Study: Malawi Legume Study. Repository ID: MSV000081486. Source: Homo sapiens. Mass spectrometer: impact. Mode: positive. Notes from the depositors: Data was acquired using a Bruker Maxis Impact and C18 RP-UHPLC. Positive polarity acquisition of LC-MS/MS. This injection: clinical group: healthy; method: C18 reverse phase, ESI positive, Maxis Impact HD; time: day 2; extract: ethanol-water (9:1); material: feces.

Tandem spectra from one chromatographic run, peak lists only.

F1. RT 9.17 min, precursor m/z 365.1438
[
82.943   15.3
90.975   100.0
121.101   17.0
124.083   18.7
129.089   17.8
132.986   22.1
158.963   60.2
159.044   18.7
163.001   24.6
163.066   14.4
173.141   25.4
179.112   17.0
181.088   27.1
184.886   18.7
191.063   15.3
194.089   20.3
195.966   16.1
215.998   17.8
217.228   26.3
226.955   51.7
237.006   17.8
241.982   24.6
252.868   16.1
261.153   27.1
269.108   14.4
291.192   15.3
296.118   15.3
320.870   19.5
]

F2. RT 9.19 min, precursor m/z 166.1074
[
84.043   5.9
107.063   5.0
124.086   100.0
125.070   6.3
125.086   7.6
137.112   3.0
148.086   7.0
]

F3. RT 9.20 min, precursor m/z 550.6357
[
80.947   15.2
95.088   6.2
97.100   6.2
105.004   7.8
114.091   6.2
133.086   7.8
145.097   5.3
173.130   9.0
212.042   5.1
213.980   5.5
238.899   6.0
271.157   5.1
284.813   8.5
296.330   5.1
314.113   5.1
318.850   5.3
321.166   5.3
337.111   7.4
412.841   6.9
461.338   5.7
481.278   5.3
491.278   6.4
502.852   6.2
508.907   5.7
524.410   6.2
543.533   8.3
547.378   5.3
550.628   100.0
]

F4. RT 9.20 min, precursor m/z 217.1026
[
80.946   17.3
82.944   9.9
90.975   20.4
95.049   5.0
175.035   6.1
177.112   5.3
217.104   100.0
]

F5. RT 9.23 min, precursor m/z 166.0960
[
81.041   4.6
83.058   4.0
84.042   9.1
107.058   3.1
123.094   3.4
124.087   100.0
125.072   9.1
125.085   7.7
148.087   8.8
149.075   3.1
166.098   88.2
]

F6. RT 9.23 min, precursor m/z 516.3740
[
77.040   21.5
90.972   42.1
127.086   19.6
152.966   20.6
163.957   20.6
170.029   23.4
175.029   29.0
184.885   29.9
195.966   19.6
199.993   24.3
208.916   21.5
263.954   20.6
283.162   19.6
289.043   20.6
291.160   19.6
295.155   19.6
303.200   29.9
309.240   25.3
309.272   29.9
331.942   51.4
335.986   23.4
350.973   28.1
375.110   25.3
399.929   34.6
402.992   20.6
513.251   21.5
513.369   29.9
516.371   100.0
]

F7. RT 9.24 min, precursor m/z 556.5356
[
80.951   7.5
87.042   9.8
133.992   6.9
158.971   8.7
184.979   10.4
218.923   10.8
223.092   7.1
254.288   7.1
266.285   16.4
284.291   7.9
339.185   8.7
352.800   14.3
353.201   7.9
363.885   7.7
470.773   7.1
520.506   11.2
537.506   12.1
538.524   49.3
539.531   14.8
541.574   8.5
553.289   8.3
553.342   38.5
553.850   11.9
554.357   31.2
554.429   28.7
554.874   7.3
554.954   7.7
556.532   100.0
]

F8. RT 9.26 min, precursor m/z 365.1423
[
90.977   33.5
123.082   11.9
132.988   9.1
158.961   20.1
179.099   5.1
180.111   5.5
184.888   4.4
196.999   7.1
226.950   30.7
227.930   4.6
228.963   3.5
230.988   4.2
247.091   4.9
261.017   5.5
325.812   4.0
349.275   4.2
363.174   6.0
363.229   7.5
365.138   100.0
]

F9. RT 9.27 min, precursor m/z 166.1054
[
83.058   4.7
120.074   3.6
123.087   3.7
123.979   3.5
124.067   4.6
124.087   100.0
125.081   15.7
126.087   3.1
149.008   3.3
150.036   3.0
]

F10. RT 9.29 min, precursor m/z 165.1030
[
83.061   9.6
107.063   7.4
108.008   3.2
124.087   100.0
125.071   9.5
125.089   10.2
146.066   4.8
148.090   9.7
]

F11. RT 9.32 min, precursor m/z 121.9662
[
83.060   9.2
96.062   9.9
121.965   100.0
]

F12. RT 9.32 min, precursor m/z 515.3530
[
90.975   5.0
149.055   7.2
158.972   6.1
162.906   5.6
171.025   7.0
173.078   5.4
179.128   5.9
195.970   4.7
208.003   5.0
226.951   6.5
242.852   12.4
243.943   5.0
252.260   5.6
257.272   5.0
270.281   4.7
291.191   5.2
331.945   12.8
423.962   6.3
425.302   6.5
446.807   5.9
448.241   6.1
469.297   5.4
494.488   5.4
512.252   5.6
513.217   5.2
513.275   8.3
513.405   5.9
515.356   100.0
]

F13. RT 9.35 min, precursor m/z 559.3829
[
95.086   9.6
157.099   9.0
158.964   14.6
224.172   9.6
226.952   23.1
252.265   13.8
264.266   100.0
265.264   18.0
267.289   8.5
276.959   9.3
282.279   15.5
284.808   14.9
285.309   9.0
286.101   8.2
295.895   11.8
298.277   11.3
443.967   10.1
493.260   9.0
538.515   19.2
544.432   9.6
544.504   59.1
556.363   10.7
556.428   18.3
556.487   10.1
556.535   22.3
557.417   14.6
557.508   9.0
559.377   53.0
]

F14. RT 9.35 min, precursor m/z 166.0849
[
83.060   4.5
84.042   3.2
107.057   3.5
124.087   100.0
125.080   9.0
148.088   21.2
151.013   3.0
]

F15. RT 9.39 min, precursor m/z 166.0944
[
84.042   7.7
107.058   6.2
120.971   2.7
123.097   2.4
124.087   80.1
125.083   9.7
148.088   7.4
149.089   3.5
151.956   3.0
166.098   100.0
]

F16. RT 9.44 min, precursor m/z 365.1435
[
90.976   62.6
123.078   5.0
158.942   4.3
158.963   17.6
159.913   4.1
159.966   4.1
209.074   4.6
211.100   5.6
214.053   6.0
226.952   24.6
230.994   6.8
235.122   4.8
236.992   4.8
248.261   5.6
253.932   5.2
256.112   7.9
263.963   4.3
277.144   5.4
277.177   6.6
280.086   4.4
293.122   4.4
295.118   4.1
315.117   5.2
345.169   4.1
363.069   4.1
363.146   4.4
363.203   6.0
365.139   100.0
]

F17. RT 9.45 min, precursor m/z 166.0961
[
83.061   2.4
107.059   5.5
124.087   57.3
125.074   12.0
126.073   2.6
148.084   3.0
149.074   1.9
166.098   100.0
]

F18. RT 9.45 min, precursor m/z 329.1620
[
80.948   10.9
87.974   6.7
90.976   46.1
105.002   15.5
109.099   6.7
137.054   10.3
139.068   10.0
158.969   17.9
165.113   15.8
191.014   6.7
195.962   6.7
197.072   5.8
207.025   8.5
207.126   18.5
225.117   9.7
255.099   7.0
255.121   7.0
261.065   6.4
268.155   6.7
269.062   6.4
283.110   6.4
283.148   24.2
295.184   7.6
324.977   6.4
327.086   7.0
327.152   13.9
327.166   15.5
329.161   100.0
]

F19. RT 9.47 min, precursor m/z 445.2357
[
107.974   10.0
137.053   7.5
159.115   6.1
181.009   5.3
197.119   9.4
228.786   5.5
229.080   5.5
235.089   5.5
236.135   5.8
237.111   11.1
238.100   5.8
287.098   6.1
289.121   8.0
295.898   8.9
296.909   5.5
307.108   6.9
343.164   6.6
371.165   6.1
389.167   6.1
392.987   8.9
399.214   7.2
409.076   8.9
442.374   7.2
442.410   7.5
443.171   10.8
443.224   16.9
443.333   76.2
445.238   100.0
]

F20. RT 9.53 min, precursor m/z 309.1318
[
90.977   7.5
123.039   8.5
158.069   6.7
158.965   8.0
172.015   4.4
177.091   4.6
179.099   6.7
195.975   5.9
206.048   5.4
207.100   5.4
211.035   5.1
222.122   4.9
223.102   9.0
232.179   6.9
237.117   4.4
240.970   7.7
242.846   4.9
249.125   6.7
253.094   4.1
263.958   7.5
270.159   8.2
285.059   5.9
307.121   14.1
307.151   7.7
307.183   24.4
309.132   100.0
]

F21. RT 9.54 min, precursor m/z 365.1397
[
90.971   7.8
99.044   6.1
137.058   7.6
158.963   22.5
163.075   10.1
226.948   17.9
228.039   4.2
230.092   4.6
247.128   8.6
251.067   6.1
253.105   5.0
263.130   3.4
290.283   4.4
291.122   4.6
303.153   4.0
305.169   4.8
306.255   3.6
307.192   4.4
308.165   4.8
317.885   4.4
322.184   3.6
328.222   6.3
328.957   4.8
338.188   4.6
361.982   5.0
363.132   4.8
363.186   17.2
365.139   100.0
]

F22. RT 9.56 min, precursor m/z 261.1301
[
80.949   3.2
90.977   20.2
126.012   3.5
126.029   5.4
133.976   4.5
138.103   5.2
139.142   5.8
144.077   5.9
158.966   6.9
161.108   4.5
181.164   4.8
193.008   3.0
218.141   3.9
246.148   3.3
261.131   100.0
]

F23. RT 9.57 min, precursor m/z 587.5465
[
81.024   4.0
99.075   4.1
114.137   4.9
186.986   4.6
206.139   5.2
235.962   6.0
255.118   4.5
263.969   4.1
268.872   4.3
294.940   4.6
300.956   6.9
321.247   4.3
331.931   4.6
363.173   5.1
408.936   5.7
450.044   4.0
450.987   5.7
452.927   4.3
474.299   6.0
476.319   5.1
494.886   9.1
522.807   4.5
569.398   4.9
583.894   4.5
584.398   5.8
584.751   8.0
585.261   5.8
587.547   100.0
]

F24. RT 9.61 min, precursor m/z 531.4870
[
80.947   1.6
81.031   1.3
90.975   6.7
100.115   1.7
120.991   1.2
132.985   2.0
158.960   1.7
184.979   1.3
193.076   1.4
226.953   16.8
227.955   1.1
239.121   1.4
251.115   1.3
253.926   1.7
259.000   2.1
267.128   1.9
296.022   1.8
298.974   1.2
301.100   1.7
317.330   1.9
351.139   1.7
368.954   1.8
386.914   1.4
399.970   1.5
436.940   2.8
437.941   1.4
475.359   1.3
531.488   100.0
]

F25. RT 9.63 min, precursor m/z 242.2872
[
86.991   8.3
90.976   13.4
106.952   5.4
107.967   15.3
152.950   7.6
162.088   7.6
173.991   8.9
175.955   6.7
184.083   6.7
195.971   17.8
201.089   8.9
203.093   5.1
213.986   13.1
224.122   6.7
226.107   6.1
242.286   100.0
]

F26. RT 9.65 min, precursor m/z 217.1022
[
80.945   31.5
82.945   5.5
87.976   7.1
148.987   5.0
175.037   6.3
177.070   10.3
194.006   3.4
200.129   6.9
203.108   5.0
217.105   100.0
]

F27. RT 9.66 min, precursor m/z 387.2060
[
80.948   17.0
87.045   19.4
120.988   27.3
122.069   24.8
126.025   13.3
148.008   19.4
155.077   23.0
155.104   14.5
155.965   15.2
167.109   18.8
168.028   25.4
169.035   100.0
191.016   57.6
203.027   16.4
213.045   18.2
242.980   15.8
245.112   18.2
251.113   14.5
252.872   39.4
273.031   17.6
279.223   18.8
325.103   17.0
341.191   29.1
342.196   17.0
377.053   15.2
385.169   19.4
385.213   17.0
385.259   90.9
]

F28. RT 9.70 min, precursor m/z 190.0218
[
87.975   77.9
88.982   10.1
104.007   100.0
105.002   11.1
122.017   36.0
125.034   11.5
125.072   24.5
133.071   12.0
146.072   12.0
147.011   15.4
148.089   13.9
]

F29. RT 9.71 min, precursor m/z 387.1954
[
87.976   6.1
91.005   13.0
138.061   5.4
148.007   7.4
166.089   5.4
168.035   15.0
169.035   15.0
183.067   7.4
184.888   10.8
191.897   6.9
195.968   8.1
212.999   5.1
216.918   15.2
218.094   5.9
233.030   5.6
249.036   6.1
250.965   5.9
252.886   6.4
252.973   6.4
258.997   5.4
260.237   9.1
270.997   8.6
341.195   13.5
371.223   15.0
375.745   6.4
385.174   6.1
385.260   62.0
387.199   100.0
]

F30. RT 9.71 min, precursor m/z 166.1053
[
80.948   5.0
82.026   3.2
84.065   3.3
107.060   4.9
124.087   100.0
124.136   3.6
125.069   7.5
125.088   12.9
148.088   7.6
149.065   5.2
]
